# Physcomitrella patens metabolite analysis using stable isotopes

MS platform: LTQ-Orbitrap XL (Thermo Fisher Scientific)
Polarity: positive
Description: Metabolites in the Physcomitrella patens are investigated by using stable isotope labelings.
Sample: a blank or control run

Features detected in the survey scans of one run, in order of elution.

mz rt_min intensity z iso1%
137.046 11.60 3.4e3 - -
323.009 11.60 3.1e3 - -
194.154 11.60 2.8e3 - -
190.071 11.77 8.1e3 - -
190.995 11.81 5.8e3 - -
163.042 11.90 3.7e3 - -
236.184 11.90 2.8e3 - -
232.974 11.94 7.4e3 - -
221.092 11.94 7.0e3 - -
232.984 11.98 1.3e4 - -
245.077 11.98 8.6e3 - -
182.989 11.98 4.4e3 - -
182.081 12.03 2.1e4 - -
176.055 12.03 5.3e3 - -
176.930 12.03 4.4e3 - -
232.991 12.03 4.4e3 - -
110.521 12.11 4.1e3 - -
176.923 12.11 3.8e3 - -
318.064 12.20 4.2e3 - -
268.104 12.20 3.0e3 - -
121.065 12.24 2.3e4 - -
241.155 12.24 3.7e3 - -
155.087 12.28 5.5e3 - -
309.167 12.33 9.9e3 - -
305.001 12.33 6.7e3 - -
213.980 12.33 5.2e3 - -
232.988 12.33 4.3e3 - -
232.997 12.33 2.7e3 - -
188.055 12.37 8.3e3 - -
165.055 12.37 3.8e3 - -
300.108 12.41 7.0e3 - -
479.187 12.41 4.0e3 - -
578.661 12.45 2.9e3 - -
176.092 12.49 4.4e3 - -
202.144 12.49 3.4e3 - -
704.224 12.54 4.2e3 - -
263.980 12.54 2.8e3 - -
268.104 12.58 2.0e4 - -
270.058 12.58 4.0e3 - -
176.930 12.58 3.8e3 - -
